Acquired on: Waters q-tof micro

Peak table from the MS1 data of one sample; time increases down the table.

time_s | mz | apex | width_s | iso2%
475 | 806.758 | 3.5e3 | 3 | -
475 | 780.745 | 3.3e3 | 2 | -
475 | 721.590 | 2.7e3 | 2 | -
475 | 890.790 | 1.8e3 | 2 | -
475 | 958.821 | 1.2e4 | 3 | 32
475 | 1004.858 | 4.4e3 | 4 | -
475 | 1023.783 | 2.8e3 | 2 | -
475 | 998.772 | 2.7e3 | 3 | -
475 | 933.730 | 1.9e3 | 7 | -
475 | 943.767 | 1.8e3 | 4 | -
475 | 1012.881 | 1.5e3 | 1 | -
475 | 943.782 | 1.8e3 | 2 | -
476 | 1017.864 | 2.7e3 | 7 | -
476 | 1002.851 | 9.9e3 | 4 | -
476 | 917.829 | 2.6e3 | 2 | -
476 | 832.780 | 1.5e3 | 2 | -
476 | 981.793 | 5.6e3 | 7 | -
476 | 1008.806 | 2.4e3 | 3 | -
476 | 1051.917 | 2.3e3 | 3 | -
476 | 968.804 | 2.1e3 | 3 | -
477 | 938.820 | 7.9e3 | 8 | -
477 | 918.761 | 1.6e3 | 7 | -
477 | 912.803 | 1.0e4 | 9 | -
477 | 980.841 | 1.7e3 | 2 | -
477 | 186.222 | 1.4e3 | 18 | -
477 | 697.585 | 1.4e3 | 2 | -
477 | 905.847 | 1.4e3 | 1 | -
478 | 1028.866 | 2.9e3 | 6 | -
478 | 852.790 | 5.1e3 | 4 | -
478 | 578.525 | 2.0e3 | 7 | -
478 | 830.729 | 1.8e3 | 1 | -
478 | 883.772 | 1.5e3 | 2 | -
478 | 891.735 | 1.4e3 | 3 | -
478 | 1029.869 | 2.6e3 | 5 | -
479 | 577.520 | 4.6e3 | 8 | -
479 | 964.835 | 3.9e3 | 7 | -
479 | 549.490 | 3.6e3 | 3 | -
479 | 883.790 | 2.0e3 | 3 | -
479 | 881.750 | 9.6e3 | 7 | -
479 | 671.578 | 2.3e3 | 3 | -
479 | 945.727 | 2.0e3 | 2 | -
479 | 1024.872 | 3.1e3 | 3 | -
479 | 999.861 | 2.3e3 | 3 | -
479 | 882.753 | 2.2e3 | 2 | -
480 | 666.619 | 4.1e3 | 3 | -
480 | 551.505 | 2.2e3 | 5 | -
480 | 523.477 | 2.6e3 | 2 | -
480 | 909.812 | 1.6e3 | 5 | 38
480 | 960.845 | 1.5e3 | 3 | -
480 | 817.671 | 5.9e3 | 2 | 21
480 | 998.854 | 4.2e3 | 2 | -
480 | 905.848 | 1.6e3 | 3 | -
480 | 898.715 | 1.5e3 | 4 | -
481 | 997.769 | 2.3e3 | 3 | -
481 | 990.847 | 2.2e3 | 2 | -
481 | 965.863 | 2.0e3 | 2 | -
481 | 980.844 | 1.5e3 | 2 | -
481 | 934.818 | 1.5e3 | 3 | -
481 | 930.843 | 4.1e3 | 6 | -
481 | 982.788 | 2.1e3 | 2 | -
481 | 692.635 | 9.4e3 | 2 | 16
481 | 997.875 | 1.4e3 | 3 | -
481 | 960.826 | 1.4e3 | 3 | -
482 | 697.592 | 3.0e3 | 3 | -
482 | 971.748 | 3.7e3 | 4 | -
482 | 1017.863 | 1.4e3 | 2 | -
482 | 996.877 | 2.1e3 | 2 | -
482 | 998.866 | 1.4e3 | 2 | -
482 | 972.753 | 3.0e3 | 3 | -
482 | 908.787 | 2.8e3 | 6 | -
483 | 970.855 | 5.9e3 | 3 | 29
483 | 929.755 | 4.6e3 | 3 | -
483 | 992.842 | 2.1e3 | 3 | -
483 | 959.796 | 5.1e3 | 8 | -
483 | 945.732 | 3.9e3 | 2 | -
483 | 966.825 | 2.3e3 | 4 | -
483 | 1028.860 | 1.7e3 | 4 | -
483 | 887.791 | 1.4e3 | 2 | -
483 | 838.790 | 3.1e3 | 1 | -
483 | 934.783 | 1.9e3 | 3 | -
484 | 980.857 | 8.8e3 | 8 | -
484 | 723.606 | 8.3e3 | 2 | 12
484 | 722.509 | 1.7e3 | 18 | -
484 | 985.828 | 1.4e3 | 2 | -
484 | 993.860 | 9.2e3 | 7 | -
484 | 739.579 | 4.4e3 | 3 | -
484 | 1065.908 | 2.3e3 | 2 | -
484 | 701.626 | 1.4e3 | 2 | -
484 | 973.762 | 1.2e4 | 8 | -
484 | 841.731 | 3.8e3 | 3 | -
484 | 971.852 | 2.1e3 | 1 | -
484 | 938.827 | 2.0e3 | 4 | -
484 | 886.773 | 1.5e3 | 2 | -
484 | 338.343 | 3.6e3 | 8 | -
484 | 507.474 | 1.8e3 | 2 | -
484 | 806.761 | 1.7e3 | 4 | -
485 | 934.801 | 3.3e3 | 2 | -
485 | 851.777 | 3.3e3 | 2 | -
485 | 995.865 | 2.6e3 | 7 | -
485 | 780.744 | 2.6e3 | 3 | 47
485 | 785.700 | 2.2e3 | 1 | -
485 | 603.541 | 1.6e3 | 2 | -
485 | 960.834 | 2.6e3 | 3 | -
485 | 982.869 | 2.3e3 | 6 | -
485 | 909.809 | 1.7e3 | 1 | -
485 | 812.760 | 1.6e3 | 2 | -
485 | 759.683 | 2.4e3 | 2 | -
485 | 239.149 | 1.4e3 | 7 | -
485 | 1000.778 | 2.9e3 | 7 | -
485 | 326.380 | 1.7e3 | 11 | -
485 | 918.832 | 1.5e3 | 4 | -
485 | 796.759 | 1.9e3 | 2 | -
485 | 693.635 | 1.4e3 | 2 | -
486 | 909.733 | 5.0e3 | 5 | -
486 | 894.763 | 4.7e3 | 6 | -
486 | 956.854 | 4.4e3 | 4 | -
486 | 481.462 | 3.6e3 | 3 | -
486 | 1065.923 | 2.1e3 | 2 | -
486 | 950.750 | 1.8e3 | 5 | -
486 | 790.564 | 1.6e3 | 5 | -
486 | 1001.788 | 1.5e3 | 7 | -
486 | 883.717 | 7.8e3 | 4 | 28
486 | 934.813 | 3.6e3 | 2 | -
486 | 944.844 | 2.4e3 | 3 | -
486 | 754.725 | 2.1e3 | 2 | -
486 | 697.593 | 1.9e3 | 3 | -
486 | 865.799 | 4.1e3 | 4 | -
486 | 1019.879 | 2.8e3 | 5 | 31
486 | 1064.899 | 2.2e3 | 5 | -
486 | 841.727 | 9.3e3 | 3 | -
486 | 983.806 | 5.9e3 | 7 | 32
486 | 999.778 | 4.3e3 | 7 | -
486 | 1007.877 | 1.5e3 | 5 | -
486 | 892.826 | 1.5e3 | 3 | -
487 | 974.766 | 8.1e3 | 8 | -
487 | 744.667 | 7.2e3 | 3 | 15
487 | 893.757 | 7.2e3 | 5 | -
487 | 857.700 | 5.0e3 | 3 | -
487 | 981.863 | 4.9e3 | 8 | -
487 | 766.602 | 1.6e3 | 2 | -
487 | 765.592 | 1.6e3 | 2 | -
487 | 939.802 | 1.6e3 | 4 | -
488 | 913.766 | 4.0e3 | 3 | -
488 | 884.803 | 1.6e3 | 2 | -
488 | 910.735 | 3.1e3 | 6 | -
488 | 749.619 | 1.9e3 | 3 | -
488 | 1035.850 | 1.5e3 | 5 | -
488 | 924.814 | 1.4e3 | 3 | -
488 | 909.806 | 5.7e3 | 4 | -
488 | 815.711 | 4.4e3 | 3 | 17
488 | 929.738 | 2.6e3 | 3 | -
488 | 831.680 | 2.5e3 | 3 | 43
488 | 770.680 | 1.7e3 | 1 | -
488 | 880.744 | 3.7e3 | 3 | -
488 | 950.833 | 1.5e3 | 1 | -
489 | 1005.868 | 5.9e3 | 8 | -
489 | 887.752 | 3.7e3 | 2 | -
489 | 882.786 | 6.6e3 | 2 | -
489 | 903.717 | 2.3e3 | 3 | -
489 | 1025.795 | 2.2e3 | 4 | -
489 | 962.768 | 1.6e3 | 3 | -
489 | 865.789 | 2.0e3 | 1 | -
489 | 985.827 | 1.5e3 | 3 | -
489 | 1004.865 | 7.0e3 | 9 | -
489 | 1009.819 | 2.7e3 | 4 | -
489 | 1079.949 | 1.5e3 | 4 | -
489 | 886.806 | 1.4e3 | 3 | -
489 | 946.792 | 1.9e3 | 5 | -
489 | 1020.876 | 1.4e3 | 3 | -
490 | 855.728 | 1.8e3 | 2 | -
490 | 945.777 | 1.7e3 | 4 | -
490 | 1051.810 | 1.6e3 | 1 | -
490 | 935.750 | 3.6e3 | 5 | 24
490 | 883.731 | 2.0e3 | 1 | -
490 | 962.789 | 1.6e3 | 2 | -
490 | 940.834 | 8.5e3 | 8 | -
490 | 834.792 | 4.6e3 | 3 | -
490 | 961.765 | 3.0e3 | 1 | -
490 | 1030.879 | 2.5e3 | 5 | -
490 | 969.887 | 1.7e3 | 2 | -
490 | 813.735 | 2.0e3 | 2 | -
490 | 829.713 | 1.4e3 | 4 | -
491 | 981.878 | 1.9e3 | 1 | -
491 | 879.727 | 1.5e3 | 1 | -
491 | 808.777 | 5.7e3 | 3 | -
491 | 919.775 | 4.7e3 | 6 | -
491 | 884.810 | 2.4e3 | 2 | -
491 | 1031.883 | 2.1e3 | 7 | -
491 | 1007.889 | 1.5e3 | 3 | -
491 | 313.275 | 1.5e3 | 3 | -
491 | 986.855 | 3.4e3 | 3 | -
491 | 970.854 | 2.8e3 | 2 | -
491 | 859.786 | 1.5e3 | 2 | -
491 | 926.745 | 1.9e3 | 2 | -
491 | 858.793 | 1.7e3 | 3 | -
491 | 957.881 | 1.6e3 | 1 | -
492 | 909.782 | 1.0e4 | 7 | -
492 | 1032.881 | 1.4e3 | 1 | -
492 | 961.833 | 2.0e3 | 5 | -
492 | 931.749 | 1.8e3 | 2 | -
492 | 935.791 | 2.8e3 | 4 | -
492 | 958.872 | 2.7e3 | 4 | -
492 | 1053.928 | 2.6e3 | 2 | -
492 | 946.863 | 1.9e3 | 1 | -
492 | 858.782 | 1.6e3 | 2 | -
493 | 938.849 | 1.5e3 | 4 | -
493 | 910.820 | 1.1e4 | 3 | 28
493 | 966.851 | 4.5e3 | 7 | -
493 | 603.535 | 3.7e3 | 3 | -
493 | 605.548 | 1.5e3 | 4 | -
493 | 900.734 | 3.7e3 | 4 | -
493 | 1006.885 | 1.8e3 | 3 | -
494 | 949.761 | 8.0e3 | 15 | -
494 | 992.863 | 1.8e3 | 3 | -
494 | 859.780 | 1.8e3 | 2 | -
494 | 915.769 | 1.4e3 | 2 | -
494 | 577.520 | 8.7e3 | 4 | 17
494 | 907.869 | 1.7e3 | 3 | -
494 | 920.834 | 3.5e3 | 3 | -
494 | 889.773 | 3.2e3 | 2 | -
494 | 1030.875 | 1.5e3 | 6 | -
494 | 833.768 | 1.4e3 | 3 | -
495 | 858.746 | 2.8e3 | 1 | -
495 | 894.838 | 2.7e3 | 3 | -
495 | 971.875 | 1.5e3 | 3 | -
495 | 936.830 | 2.9e3 | 5 | 44
495 | 551.504 | 8.8e3 | 3 | 9
495 | 970.860 | 3.6e3 | 2 | -
495 | 910.805 | 3.4e3 | 1 | -
495 | 888.822 | 2.1e3 | 2 | -
496 | 866.803 | 1.2e4 | 3 | 9
496 | 578.526 | 1.8e3 | 1 | -
496 | 912.814 | 1.4e3 | 2 | -
496 | 858.788 | 4.7e3 | 3 | -
496 | 1019.952 | 1.7e3 | 3 | -
496 | 203.179 | 1.6e3 | 3 | -
496 | 790.559 | 1.6e3 | 12 | -
496 | 896.793 | 1.4e3 | 1 | -
497 | 673.591 | 8.9e3 | 3 | -
497 | 663.455 | 8.0e3 | 18 | -
497 | 149.133 | 1.9e3 | 3 | -
497 | 175.148 | 1.8e3 | 3 | -
497 | 579.537 | 1.5e3 | 3 | -
498 | 969.861 | 7.0e3 | 12 | -
498 | 161.133 | 4.0e3 | 3 | -
498 | 243.211 | 2.5e3 | 3 | -
498 | 135.117 | 2.1e3 | 3 | -
498 | 257.226 | 1.5e3 | 2 | -
498 | 189.163 | 1.4e3 | 4 | -
498 | 694.649 | 6.8e3 | 3 | -
498 | 699.606 | 4.3e3 | 3 | -
498 | 962.845 | 2.0e3 | 3 | 28
498 | 147.117 | 2.1e3 | 4 | -
498 | 998.883 | 2.0e3 | 3 | -
499 | 1007.883 | 4.9e3 | 6 | -
499 | 935.800 | 4.5e3 | 6 | -
499 | 958.864 | 3.4e3 | 7 | -
499 | 936.820 | 2.9e3 | 2 | -
499 | 383.333 | 1.5e3 | 4 | -
499 | 985.823 | 5.1e3 | 7 | -
499 | 695.665 | 2.2e3 | 1 | -
499 | 561.524 | 1.8e3 | 6 | -
499 | 834.792 | 8.6e3 | 6 | -
499 | 945.859 | 2.7e3 | 3 | -
499 | 1021.890 | 2.0e3 | 4 | -
499 | 947.794 | 1.7e3 | 4 | -
499 | 888.811 | 1.6e3 | 2 | -
499 | 1006.881 | 6.7e3 | 6 | -
499 | 995.876 | 6.0e3 | 4 | -
499 | 747.681 | 1.8e3 | 4 | -
499 | 839.781 | 1.2e4 | 2 | -
499 | 720.665 | 7.0e3 | 4 | 17
499 | 975.778 | 6.8e3 | 5 | 43
499 | 725.620 | 4.5e3 | 3 | 17
499 | 563.540 | 3.5e3 | 4 | -
499 | 897.790 | 2.2e3 | 2 | -
499 | 841.763 | 1.6e3 | 6 | -
499 | 722.518 | 1.5e3 | 2 | -
500 | 921.790 | 5.6e3 | 6 | -
500 | 861.809 | 4.1e3 | 4 | -
500 | 836.796 | 3.2e3 | 6 | -
500 | 1033.896 | 2.4e3 | 5 | -
500 | 746.677 | 2.4e3 | 3 | -
500 | 984.888 | 1.6e3 | 3 | -
500 | 535.510 | 3.6e3 | 4 | -
500 | 844.750 | 2.7e3 | 3 | -
500 | 791.751 | 2.5e3 | 2 | 18
500 | 936.839 | 2.3e3 | 3 | -
500 | 808.776 | 8.0e3 | 3 | 24
500 | 813.731 | 7.1e3 | 3 | -
500 | 937.763 | 3.6e3 | 5 | -
500 | 839.742 | 3.5e3 | 3 | -
500 | 849.800 | 2.5e3 | 3 | -
500 | 871.708 | 2.0e3 | 2 | -
500 | 791.742 | 1.9e3 | 2 | -
500 | 911.749 | 7.4e3 | 4 | -
500 | 942.847 | 5.5e3 | 8 | -
500 | 721.508 | 3.2e3 | 10 | -
500 | 741.598 | 1.5e3 | 2 | -
501 | 950.768 | 5.5e3 | 5 | -
501 | 829.707 | 3.5e3 | 3 | -
501 | 884.807 | 2.1e3 | 5 | -
501 | 1027.807 | 1.5e3 | 3 | 56
501 | 901.831 | 1.5e3 | 6 | -
501 | 510.501 | 1.5e3 | 2 | -
501 | 1066.918 | 3.8e3 | 3 | -
501 | 893.829 | 3.8e3 | 5 | -
501 | 1032.890 | 2.7e3 | 7 | -
501 | 823.782 | 1.4e3 | 2 | -
501 | 537.524 | 3.9e3 | 4 | -
501 | 887.732 | 1.7e3 | 3 | -
501 | 722.508 | 1.7e3 | 7 | -
501 | 783.761 | 1.6e3 | 2 | -
501 | 837.808 | 1.5e3 | 2 | -
501 | 787.714 | 3.2e3 | 2 | -
501 | 1001.796 | 3.1e3 | 4 | 36
501 | 509.494 | 2.9e3 | 3 | -
501 | 1011.834 | 1.7e3 | 8 | -
502 | 869.758 | 1.1e4 | 5 | 23
502 | 772.697 | 4.1e3 | 2 | -
502 | 1067.913 | 2.6e3 | 2 | -
502 | 913.756 | 2.5e3 | 3 | -
502 | 867.813 | 2.2e3 | 4 | -
502 | 708.511 | 1.6e3 | 8 | -
502 | 885.733 | 7.9e3 | 3 | 27
502 | 1040.902 | 5.7e3 | 3 | 28
502 | 782.759 | 3.2e3 | 2 | -
502 | 875.819 | 2.3e3 | 4 | -
502 | 803.690 | 1.7e3 | 2 | -
502 | 664.452 | 2.9e3 | 2 | -
502 | 941.799 | 1.7e3 | 3 | -
502 | 793.626 | 1.5e3 | 2 | -
502 | 840.749 | 2.5e3 | 2 | -
502 | 1027.798 | 1.6e3 | 1 | -
502 | 288.922 | 1.4e3 | 29 | -
503 | 843.743 | 5.5e3 | 2 | 23
503 | 859.718 | 4.1e3 | 2 | -
503 | 968.865 | 2.7e3 | 7 | -
503 | 944.836 | 1.9e3 | 2 | -
503 | 746.684 | 1.8e3 | 3 | -
503 | 908.767 | 3.4e3 | 2 | -
503 | 938.850 | 2.6e3 | 3 | -
503 | 839.791 | 8.2e3 | 1 | -
503 | 870.770 | 3.4e3 | 1 | -
503 | 931.758 | 1.6e3 | 2 | -
503 | 948.810 | 1.7e3 | 7 | -
503 | 850.814 | 1.4e3 | 1 | -
504 | 910.818 | 5.0e3 | 2 | -
504 | 923.742 | 2.8e3 | 1 | -
504 | 917.812 | 6.6e3 | 2 | -
504 | 186.222 | 1.7e3 | 10 | -
504 | 915.780 | 2.3e3 | 3 | -
504 | 1007.892 | 1.6e3 | 3 | -
505 | 983.868 | 2.4e3 | 1 | -
505 | 944.871 | 2.2e3 | 2 | -
505 | 912.832 | 7.5e3 | 7 | 34
505 | 862.821 | 4.6e3 | 4 | -
505 | 867.784 | 2.7e3 | 2 | -
505 | 963.776 | 1.9e3 | 4 | 44
505 | 877.804 | 1.6e3 | 2 | -
505 | 563.541 | 1.5e3 | 2 | -
505 | 984.896 | 1.5e3 | 1 | -
505 | 893.796 | 1.4e3 | 3 | -
505 | 837.808 | 3.0e3 | 2 | -
505 | 857.742 | 1.9e3 | 3 | -
505 | 918.800 | 3.0e3 | 1 | -
505 | 841.765 | 2.3e3 | 2 | -
506 | 836.807 | 4.7e3 | 3 | -
506 | 933.763 | 2.8e3 | 1 | -
506 | 984.878 | 2.4e3 | 1 | -
506 | 998.906 | 1.5e3 | 2 | -
506 | 917.825 | 4.1e3 | 1 | -
506 | 938.836 | 2.6e3 | 1 | -
506 | 971.875 | 1.0e4 | 5 | 28
506 | 958.873 | 9.4e3 | 6 | -
506 | 887.826 | 4.5e3 | 2 | -
506 | 892.810 | 2.1e3 | 2 | -
506 | 888.844 | 1.6e3 | 2 | -
506 | 963.847 | 1.5e3 | 3 | -
506 | 907.747 | 2.0e3 | 1 | -
506 | 960.818 | 1.5e3 | 1 | -
506 | 848.801 | 1.4e3 | 2 | -
506 | 968.855 | 1.7e3 | 2 | -
506 | 988.856 | 1.5e3 | 3 | -
507 | 961.822 | 6.2e3 | 10 | -
507 | 886.822 | 6.2e3 | 2 | -
507 | 943.826 | 2.7e3 | 3 | -
507 | 979.800 | 1.5e3 | 4 | -
507 | 960.888 | 2.8e3 | 4 | -
507 | 997.888 | 2.8e3 | 9 | -
508 | 938.850 | 4.2e3 | 2 | -
508 | 822.799 | 1.5e3 | 2 | -
508 | 934.875 | 5.4e3 | 3 | -
508 | 998.889 | 2.1e3 | 6 | -
508 | 1032.894 | 2.4e3 | 3 | -
509 | 982.879 | 1.1e4 | 7 | 40
509 | 790.558 | 1.4e3 | 6 | -
509 | 577.517 | 2.2e3 | 2 | -
509 | 917.789 | 1.5e3 | 2 | -
509 | 1007.872 | 1.4e3 | 2 | -
